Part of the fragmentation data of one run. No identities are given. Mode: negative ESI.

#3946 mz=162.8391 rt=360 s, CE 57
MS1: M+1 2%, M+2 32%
# Peak m/z;Abundance
162.8391;100
118.9926;1
92.9958;1
85.9489;1

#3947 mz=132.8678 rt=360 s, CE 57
# Peak m/z;Abundance
132.8678;100
89.4955;3
88.4038;3
68.3891;2
50.7616;2

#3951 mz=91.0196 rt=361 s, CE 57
# Peak m/z;Abundance
51.7650;100
54.8634;88
79.6375;86
59.2055;76

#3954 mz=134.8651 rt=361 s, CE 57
# Peak m/z;Abundance
134.8653;100
99.0151;2
100.9588;2

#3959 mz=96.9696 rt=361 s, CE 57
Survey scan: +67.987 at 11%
# Peak m/z;Abundance
78.9590;100
96.9694;10

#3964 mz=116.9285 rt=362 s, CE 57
# Peak m/z;Abundance
116.9285;100
99.9257;67
73.0294;11
74.8596;2
67.6311;2

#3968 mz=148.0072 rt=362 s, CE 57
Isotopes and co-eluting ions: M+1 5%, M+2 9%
# Peak m/z;Abundance
60.1199;100
111.7476;99
50.6558;97
59.3006;97
123.6101;91
55.9788;88
65.5076;82

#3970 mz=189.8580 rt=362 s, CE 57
# Peak m/z;Abundance
143.8650;100
161.8758;60
61.9883;32
189.8579;15
101.9519;5
83.9977;4
112.0397;4
59.9950;4
74.0852;3

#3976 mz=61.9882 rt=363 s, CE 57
# Peak m/z;Abundance
61.9883;100

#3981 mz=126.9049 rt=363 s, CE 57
# Peak m/z;Abundance
126.9049;100
52.0026;1

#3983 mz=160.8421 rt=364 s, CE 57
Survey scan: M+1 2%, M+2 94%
# Peak m/z;Abundance
160.8421;100
116.9284;1

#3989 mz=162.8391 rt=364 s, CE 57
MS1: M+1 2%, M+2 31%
# Peak m/z;Abundance
162.8391;100
118.9926;1
92.9959;1
91.0192;1

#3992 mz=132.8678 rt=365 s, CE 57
# Peak m/z;Abundance
132.8678;100
53.0142;3
63.0974;2

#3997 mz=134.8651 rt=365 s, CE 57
# Peak m/z;Abundance
134.8652;100
84.8936;2
83.9904;2

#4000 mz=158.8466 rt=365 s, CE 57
# Peak m/z;Abundance
158.8466;100
139.2188;6
58.6388;5
60.5502;5
59.0137;5
60.0087;5

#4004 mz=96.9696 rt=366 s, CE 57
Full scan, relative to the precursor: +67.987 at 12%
# Peak m/z;Abundance
78.9590;100
96.9696;13

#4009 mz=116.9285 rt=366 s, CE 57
# Peak m/z;Abundance
116.9284;100
99.9258;71
73.0295;11
56.9133;2

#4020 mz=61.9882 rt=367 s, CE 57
# Peak m/z;Abundance
61.9883;100

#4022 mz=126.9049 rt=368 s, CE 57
# Peak m/z;Abundance
126.9049;100
117.0542;1

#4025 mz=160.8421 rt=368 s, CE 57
# Peak m/z;Abundance
160.8421;100
57.0344;1
99.0450;1
116.9283;1

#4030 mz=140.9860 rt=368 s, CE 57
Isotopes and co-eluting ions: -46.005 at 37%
# Peak m/z;Abundance
80.2218;100
97.8994;95
69.1672;92
101.3329;91
80.5807;81
70.8073;80

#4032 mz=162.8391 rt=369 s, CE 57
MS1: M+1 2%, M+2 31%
# Peak m/z;Abundance
162.8391;100
118.9924;1
92.9955;1
142.9927;1

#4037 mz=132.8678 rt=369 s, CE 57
# Peak m/z;Abundance
132.8678;100
51.8096;2
78.2310;2
110.9513;2
89.6601;2
61.7810;2

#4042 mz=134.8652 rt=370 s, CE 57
# Peak m/z;Abundance
134.8653;100
51.2638;2
67.0573;2
75.5826;2
77.5967;2
77.3025;2

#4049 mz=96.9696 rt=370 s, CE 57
# Peak m/z;Abundance
78.9590;100
96.9695;12

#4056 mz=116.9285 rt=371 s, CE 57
# Peak m/z;Abundance
116.9284;100
99.9258;80
73.0293;14
88.0550;3
79.9806;3

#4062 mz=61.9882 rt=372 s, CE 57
# Peak m/z;Abundance
61.9882;100

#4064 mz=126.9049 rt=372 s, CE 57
# Peak m/z;Abundance
126.9049;100
104.9206;1

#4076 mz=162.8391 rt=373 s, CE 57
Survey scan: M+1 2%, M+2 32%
# Peak m/z;Abundance
162.8392;100
118.9926;12
92.9960;12
117.0886;6
68.9954;6
142.9930;6
78.0761;4

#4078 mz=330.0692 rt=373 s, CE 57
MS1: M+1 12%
# Peak m/z;Abundance
61.9882;100
117.4138;7
140.1678;6
303.1263;6
94.6219;5
149.5710;5
84.7309;5
55.5721;5

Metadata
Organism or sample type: Homo sapiens
Acquired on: Thermo Q Exactive HF hybrid Orbitrap
Time: 4 days
Material: A549 cells
Strain: A549
Treatment: mock infection (DMEM only)
Sample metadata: genotype: Human
Dataset: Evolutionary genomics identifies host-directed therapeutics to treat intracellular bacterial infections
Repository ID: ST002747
